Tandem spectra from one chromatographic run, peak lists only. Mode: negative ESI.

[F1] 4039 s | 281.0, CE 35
mass/charge: 83.1 153.2 209.3 212.1 213.5 217.1 221.1 223.3 234.9 237.1 241.0 253.0 263.1 263.8 265.2 281.1
norm. int.: 2 2 3 1 3 1 1 3 15 38 9 15 100 8 67 2

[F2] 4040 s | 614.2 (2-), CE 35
mass/charge: 281.9 283.0 301.4 344.2 380.5 426.1 478.1 496.9 509.0 515.6 517.4 533.2 541.7 549.5 567.8 570.2 596.2 597.3 604.7 612.7 613.9 617.7
norm. int.: 59 19 47 18 93 19 44 29 19 27 71 25 28 28 100 39 74 22 66 43 24 55

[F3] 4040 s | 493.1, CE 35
mass/charge: 407.7 445.8 446.5 447.5 449.6 454.2 455.3 456.2 457.3 474.7
norm. int.: 1 2 3 3 1 47 15 100 51 2

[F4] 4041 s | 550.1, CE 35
mass/charge: 160.8 166.8 201.7 219.9 277.1 293.2 314.3 339.4 376.0 403.8 429.5 454.3 460.4 462.6 476.1 488.1 503.6 512.3 514.2 514.9 522.2 531.5
norm. int.: 1 2 12 79 1 1 2 2 4 3 3 100 2 2 8 4 8 1 45 2 2 7

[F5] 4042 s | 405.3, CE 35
mass/charge: 269.1 309.0 311.3 316.3 331.3 341.4 359.3 361.4 369.3 376.1 387.3 388.3
norm. int.: 1 2 1 1 1 26 100 2 2 1 12 2

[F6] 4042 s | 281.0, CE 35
mass/charge: 92.9 138.6 176.9 183.1 185.1 193.1 199.4 213.0 219.3 223.3 225.2 235.0 237.1 245.1 261.0 263.1 265.2
norm. int.: 8 2 11 2 11 11 2 4 2 5 4 14 60 13 22 97 100

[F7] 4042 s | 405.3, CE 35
mass/charge: 275.2 293.0 293.8 297.3 306.6 311.0 312.0 323.0 327.2 329.2 339.1 343.4 355.2 361.2 363.2 364.0 367.5 371.2 372.2 389.2 390.1 399.2
norm. int.: 1 13 5 4 1 90 7 3 4 2 4 30 2 65 3 4 5 3 5 100 4 1

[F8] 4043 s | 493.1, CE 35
mass/charge: 265.1 424.8 446.5 447.2 449.1 450.2 454.3 455.3 456.3 457.3 475.2
norm. int.: 1 2 4 4 2 2 45 20 100 64 2

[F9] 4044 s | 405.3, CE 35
mass/charge: 247.3 259.3 275.0 279.3 333.1 341.4 359.2 361.2 361.9 369.7 371.4 377.2 387.4 399.2
norm. int.: 1 1 1 1 1 15 100 2 2 6 1 3 12 4

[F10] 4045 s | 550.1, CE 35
mass/charge: 201.8 203.8 219.8 220.6 221.8 288.1 298.9 454.2 455.8 456.4 462.3 475.6 488.7 490.6 506.1 506.7 507.4 514.4 516.3 533.6 534.4 537.4
norm. int.: 2 17 3 3 100 2 3 8 36 84 2 3 2 3 17 3 3 31 25 5 8 6

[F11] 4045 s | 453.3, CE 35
mass/charge: 200.9 219.1 313.4 356.9 370.1 379.5 381.1 382.1 387.4 388.2 407.4 409.4 410.2 415.4 417.3 418.1 433.4 435.1 436.1 437.4 439.1
norm. int.: 6 1 1 2 3 2 2 3 2 1 100 3 1 2 2 2 2 8 1 1 4

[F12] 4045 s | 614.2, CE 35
mass/charge: 223.4 457.0 489.4 497.2 515.2 518.6 530.2 534.1 541.2 546.2 550.6 553.1 567.8 568.6 576.0 584.4 595.5 596.6 599.3 600.3 603.9 611.2
norm. int.: 25 32 21 23 25 27 18 22 21 20 86 66 100 76 16 32 54 56 21 16 41 23

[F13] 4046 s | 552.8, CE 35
mass/charge: 201.8 203.8 220.2 221.9 242.2 340.0 374.9 433.2 444.1 454.4 456.2 457.2 464.9 480.4 506.9 509.4 514.2 515.5 516.3 534.4 535.7 553.2
norm. int.: 3 15 10 97 4 3 3 2 3 4 100 12 4 9 7 3 23 4 18 11 7 4

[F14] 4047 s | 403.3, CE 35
mass/charge: 177.1 247.0 287.5 289.3 291.4 293.4 294.9 303.5 309.1 325.4 329.1 331.1 333.1 335.0 339.3 345.3 357.3 359.7 360.4 383.3 385.1 386.0
norm. int.: 5 7 3 6 4 6 4 7 8 4 6 7 10 4 92 4 100 5 10 8 29 9

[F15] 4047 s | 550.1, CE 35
mass/charge: 202.0 203.9 220.0 221.7 245.9 264.0 328.1 400.1 448.7 451.9 454.4 456.3 467.3 468.0 480.5 505.9 514.4 516.4 533.7 534.5 542.2 544.2
norm. int.: 3 11 14 74 2 2 1 1 2 3 4 100 2 3 5 4 4 31 8 5 3 7

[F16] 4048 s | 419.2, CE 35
mass/charge: 231.2 243.3 272.9 301.2 303.6 331.2 337.2 340.2 347.2 355.3 364.5 373.2 377.7 382.9 384.1 387.2 399.4 401.1 403.4 404.4 410.1 413.1
norm. int.: 5 4 2 6 2 4 6 3 2 90 2 100 8 9 9 4 4 45 7 3 2 6

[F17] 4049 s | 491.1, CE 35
mass/charge: 406.9 444.6 445.5 452.2 454.2 455.3 456.3 472.4
norm. int.: 1 2 16 1 100 51 2 2

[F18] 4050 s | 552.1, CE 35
mass/charge: 204.0 219.8 221.8 224.2 314.3 379.7 424.0 426.2 454.0 455.1 456.2 464.4 477.9 492.1 506.5 507.3 514.3 516.1 528.6 533.3 537.2 542.8
norm. int.: 5 4 60 2 2 2 3 2 4 6 100 2 3 2 3 3 20 28 3 6 5 2

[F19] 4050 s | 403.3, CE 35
mass/charge: 197.1 199.0 229.2 247.2 261.3 307.0 309.3 311.1 329.3 335.1 339.3 347.2 356.8 357.4 359.1 360.3 367.7 374.6 377.6 385.1 387.4 397.4
norm. int.: 12 3 6 3 3 11 7 7 7 4 79 3 28 100 8 4 4 4 8 64 15 3

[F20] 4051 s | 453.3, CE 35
mass/charge: 199.0 200.9 257.0 280.4 307.1 355.3 369.4 383.2 385.2 391.0 393.4 407.4 408.8 417.1 418.4 424.8 435.1 439.1
norm. int.: 2 8 2 3 2 2 1 1 3 1 3 100 3 2 1 1 6 6

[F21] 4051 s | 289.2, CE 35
mass/charge: 245.3 271.2 273.2
norm. int.: 1 100 3

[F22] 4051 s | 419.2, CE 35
mass/charge: 175.0 221.2 235.1 258.3 271.5 273.1 279.4 301.3 304.9 311.3 329.5 336.9 337.5 352.2 355.4 373.2 375.2 383.7 401.2 409.3 411.4 413.3
norm. int.: 2 6 3 3 3 2 3 4 5 3 6 3 6 2 79 100 17 12 20 5 2 7

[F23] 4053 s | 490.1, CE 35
mass/charge: 443.6 444.4 452.3 454.2
norm. int.: 2 1 2 100

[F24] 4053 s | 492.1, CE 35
mass/charge: 445.4 446.4 447.1 448.4 454.2 455.3 456.3 473.4 483.3
norm. int.: 10 3 1 1 45 37 100 2 1

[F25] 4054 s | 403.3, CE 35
mass/charge: 205.1 229.0 233.3 234.8 243.4 247.0 289.3 305.3 331.2 339.3 340.3 341.4 357.2 358.6 359.2 360.0 366.9 375.1 385.2 386.8 396.1 397.1
norm. int.: 5 4 4 5 3 6 3 4 4 68 9 5 100 4 4 3 12 7 19 5 12 3

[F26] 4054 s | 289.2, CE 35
mass/charge: 271.3 273.2
norm. int.: 100 3

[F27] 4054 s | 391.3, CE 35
mass/charge: 169.4 221.6 263.2 291.5 299.4 301.1 305.6 315.5 319.2 323.2 327.4 329.3 331.1 344.8 345.4 347.1 354.8 356.1 371.3 372.8 373.4 374.3
norm. int.: 4 4 4 3 6 6 3 3 8 14 21 3 3 22 100 6 7 10 5 16 17 11

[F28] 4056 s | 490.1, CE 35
mass/charge: 443.4 444.4 445.9 447.1 452.2 453.2 454.2
norm. int.: 1 2 1 1 3 3 100

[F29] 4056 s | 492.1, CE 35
mass/charge: 445.4 446.4 454.2 455.3 456.3 469.4 473.3
norm. int.: 13 3 42 38 100 1 1

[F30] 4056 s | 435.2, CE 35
mass/charge: 215.4 271.3 275.3 277.4 335.5 339.2 353.2 367.2 371.4 380.1 389.1 390.2 391.1 392.3 399.2 400.3 407.4 416.7 417.4 419.0 426.0 433.1
norm. int.: 4 6 5 13 5 27 10 9 10 8 100 10 5 4 22 16 6 46 17 4 4 7

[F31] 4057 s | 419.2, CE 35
mass/charge: 162.8 166.9 226.3 285.5 329.1 337.3 346.0 355.3 357.1 363.3 373.3 375.4 376.3 381.1 383.8 392.4 401.5 403.2 409.1 412.4 413.1 415.2
norm. int.: 2 6 7 3 5 8 3 44 13 3 100 13 6 10 9 4 31 4 5 7 9 3

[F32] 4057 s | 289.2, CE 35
mass/charge: 271.2 273.2
norm. int.: 100 2

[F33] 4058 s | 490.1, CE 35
mass/charge: 200.9 443.4 444.3 452.3 454.2
norm. int.: 1 1 1 3 100

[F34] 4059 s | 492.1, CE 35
mass/charge: 445.4 446.3 454.2 455.2 456.2 457.1
norm. int.: 11 3 52 37 100 1

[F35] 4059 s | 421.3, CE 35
mass/charge: 164.9 253.4 305.4 321.4 325.4 336.8 339.3 341.5 343.4 345.3 346.5 349.1 357.3 358.4 359.4 374.9 375.5 377.0 385.3 385.9 387.2 404.1
norm. int.: 4 3 5 12 18 7 37 11 8 6 11 7 100 6 15 32 18 3 22 3 6 3

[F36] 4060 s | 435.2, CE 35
mass/charge: 242.2 290.2 304.9 323.1 335.3 337.2 339.2 340.4 350.9 353.3 366.7 371.5 377.4 388.1 389.3 390.9 391.6 399.3 400.1 415.3 416.8 417.6
norm. int.: 13 18 14 10 40 37 12 12 23 37 11 42 9 18 100 23 14 29 75 11 26 12

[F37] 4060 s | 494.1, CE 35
mass/charge: 219.8 361.8 387.8 408.8 414.3 417.5 431.4 436.5 447.3 448.2 450.2 455.2 456.3 457.3 458.3 475.2 476.0
norm. int.: 1 2 3 2 2 1 2 1 1 7 3 16 100 44 63 1 5

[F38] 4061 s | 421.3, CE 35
mass/charge: 162.7 176.9 187.3 207.9 283.2 321.3 325.3 336.2 339.3 349.2 353.0 357.4 375.1 377.1 383.9 385.4 386.5 390.9 399.1 403.0 405.2 415.5
norm. int.: 10 4 4 5 6 9 92 3 45 4 13 100 62 14 3 13 18 9 8 13 11 9

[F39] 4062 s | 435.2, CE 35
mass/charge: 153.8 207.2 227.3 237.1 295.3 313.2 321.4 323.1 338.8 353.4 361.4 371.4 375.1 387.1 389.2 391.6 399.0 400.2 416.8 417.5 418.2 431.2
norm. int.: 13 12 16 27 12 26 32 15 18 11 11 37 13 10 100 39 52 47 49 17 11 21

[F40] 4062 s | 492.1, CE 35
mass/charge: 202.9 265.6 269.0 398.3 412.5 420.0 426.3 434.9 447.4 448.2 449.0 450.2 455.5 456.3 457.3 458.2 458.8 465.7 476.0 479.3
norm. int.: 1 1 1 2 3 2 1 1 3 4 3 5 28 100 75 61 1 1 3 3

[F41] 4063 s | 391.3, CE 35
mass/charge: 141.1 146.8 193.0 229.4 277.2 294.8 299.4 311.4 317.1 322.1 323.3 327.4 337.3 344.7 345.3 347.2 355.2 362.4 368.1 373.2 373.8 376.0
norm. int.: 2 2 1 5 2 3 2 3 7 5 1 17 3 23 100 10 17 2 1 18 2 8

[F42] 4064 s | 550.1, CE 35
mass/charge: 201.8 219.9 452.0 454.3 460.6 471.9 474.5 476.3 503.5 504.5 512.4 514.2 526.5 532.2 541.2
norm. int.: 12 56 1 100 5 2 1 1 2 3 3 23 1 5 3

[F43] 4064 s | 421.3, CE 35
mass/charge: 247.4 273.4 321.3 323.3 325.3 329.4 339.5 341.3 353.0 357.4 359.5 374.6 375.4 377.0 377.9 384.1 385.1 386.3 393.1 403.2 404.4 417.5
norm. int.: 4 5 12 8 36 4 38 6 7 100 6 12 35 6 22 6 12 5 7 6 6 4

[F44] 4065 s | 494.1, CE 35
mass/charge: 205.0 295.1 328.2 398.0 405.6 412.4 420.3 421.6 431.0 435.4 447.4 448.2 449.4 455.3 456.2 457.2 458.2 475.5 476.3 477.2 478.7
norm. int.: 2 1 1 2 2 1 1 1 2 1 6 5 2 33 100 59 72 4 3 2 1

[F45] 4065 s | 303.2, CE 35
mass/charge: 259.2 285.3 287.3
norm. int.: 1 100 2

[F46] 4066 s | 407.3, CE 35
mass/charge: 222.0 247.9 293.1 311.0 311.8 317.5 329.4 337.3 343.3 345.1 359.2 361.2 363.1 364.4 371.0 389.3 391.5 393.4 403.3
norm. int.: 2 1 13 63 4 2 10 2 42 5 1 44 3 2 3 100 2 4 2

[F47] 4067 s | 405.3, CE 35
mass/charge: 341.4 359.3 360.6 361.4 363.3 370.3 387.3
norm. int.: 21 100 3 2 2 2 8

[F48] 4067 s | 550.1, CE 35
mass/charge: 166.9 201.9 217.8 219.8 313.9 347.9 379.3 434.9 439.2 454.3 461.7 465.4 476.7 496.1 504.1 506.6 509.5 514.3 520.6 527.2 532.2 535.1
norm. int.: 5 19 2 84 2 1 3 2 2 100 6 2 2 2 5 9 3 38 3 3 5 2

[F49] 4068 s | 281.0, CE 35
mass/charge: 97.1 115.9 119.0 145.0 153.1 154.9 166.8 208.2 219.1 234.9 237.1 241.0 245.0 253.1 260.9 263.0 263.6 265.1 277.2
norm. int.: 12 6 9 5 6 3 10 4 8 11 51 5 11 12 5 100 1 88 6

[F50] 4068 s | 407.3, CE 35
mass/charge: 218.0 255.5 278.2 293.0 311.0 312.0 323.6 325.3 329.6 333.3 335.4 338.7 343.4 345.5 361.4 363.2 364.3 369.3 371.0 372.2 389.3 390.2
norm. int.: 1 2 2 9 58 7 1 2 3 1 5 1 30 1 49 4 1 2 3 3 100 2

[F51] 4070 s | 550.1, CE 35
mass/charge: 160.8 201.9 219.9 229.1 235.0 345.0 369.2 434.5 443.3 454.2 460.2 492.3 504.0 505.8 512.3 514.2 514.8 529.9 531.5 532.4 535.6 541.7
norm. int.: 2 14 66 2 2 2 2 3 2 100 1 1 10 5 2 42 1 2 6 2 1 2

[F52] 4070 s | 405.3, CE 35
mass/charge: 153.0 219.1 315.4 317.3 336.7 337.3 341.4 359.3 365.3 368.9 370.1 377.7 387.3
norm. int.: 1 1 1 1 1 1 29 100 1 1 1 1 9

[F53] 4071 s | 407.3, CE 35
mass/charge: 174.8 239.1 275.2 293.0 293.9 311.0 312.0 329.4 339.3 343.4 344.2 345.3 357.4 361.1 361.7 363.2 363.8 368.9 371.0 387.4 389.3 407.3
norm. int.: 2 3 2 14 2 69 6 13 2 33 4 3 2 44 2 3 2 2 3 2 100 2

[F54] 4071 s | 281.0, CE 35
mass/charge: 94.8 96.9 168.1 171.0 191.2 194.7 212.6 222.0 223.2 235.2 237.1 238.3 239.4 251.1 253.2 254.0 263.1 265.2
norm. int.: 3 21 9 3 13 4 8 10 6 4 31 6 2 6 26 2 100 59

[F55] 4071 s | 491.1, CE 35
mass/charge: 444.8 445.5 452.2 454.2 455.2 456.2 472.9
norm. int.: 3 7 2 100 34 1 1

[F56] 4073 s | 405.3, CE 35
mass/charge: 289.0 303.4 333.4 341.4 359.3 361.1 362.4 369.2 370.1 385.4 387.1 387.8 399.3
norm. int.: 1 1 2 20 100 2 2 2 3 1 9 2 3

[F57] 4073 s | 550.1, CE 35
mass/charge: 203.8 219.8 221.2 221.9 255.8 280.0 325.0 437.3 454.2 455.2 456.4 506.0 507.1 508.3 514.5 516.0 516.7 534.0 534.6 537.4 538.7 547.2
norm. int.: 12 17 5 88 4 4 4 3 13 7 100 12 8 9 32 26 4 14 5 6 5 4

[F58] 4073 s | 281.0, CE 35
mass/charge: 143.4 158.9 197.1 207.1 213.2 219.2 220.9 223.0 224.2 235.2 237.1 239.0 245.0 253.1 263.1 265.1 271.8 281.0
norm. int.: 4 5 1 1 5 4 8 2 2 8 43 2 4 4 72 100 5 7

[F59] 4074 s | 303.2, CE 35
mass/charge: 223.4 285.3 287.3
norm. int.: 2 100 4

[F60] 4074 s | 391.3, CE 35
mass/charge: 137.0 220.2 224.2 237.5 259.2 267.3 277.5 302.9 317.1 322.9 325.4 327.5 344.7 345.3 346.1 347.0 348.0 355.3 356.0 373.1 374.2 387.0
norm. int.: 2 4 2 3 2 3 2 4 6 4 3 42 28 100 2 5 4 8 3 32 6 3

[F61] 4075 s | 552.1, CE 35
mass/charge: 169.0 201.9 203.9 219.8 220.8 221.9 282.1 307.1 332.0 428.0 441.2 454.0 456.2 481.3 506.0 507.3 514.3 516.3 533.7 534.5 535.2 542.0
norm. int.: 3 4 8 9 6 54 3 2 2 2 3 5 100 2 10 3 24 26 5 3 3 2

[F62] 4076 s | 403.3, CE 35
mass/charge: 145.3 232.1 247.2 261.4 289.2 297.1 307.2 309.5 311.1 313.3 339.4 341.5 357.2 358.0 359.3 365.5 367.5 374.9 385.3 386.5 389.4 397.3
norm. int.: 2 3 3 3 4 4 6 3 3 4 89 3 100 8 9 7 6 12 47 3 4 3

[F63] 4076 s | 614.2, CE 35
mass/charge: 225.1 302.3 316.9 426.1 465.2 469.4 515.4 517.2 518.3 521.2 523.8 525.7 535.6 544.1 546.7 556.2 568.1 574.5 579.3 586.9 591.3 596.5
norm. int.: 53 15 11 14 56 38 22 27 28 17 17 26 15 20 14 20 100 9 29 60 23 46

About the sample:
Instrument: LTQ-FT (Thermo Fisher Scientific)
This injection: blank or medium control
Study: LC-MS analysis of parsley
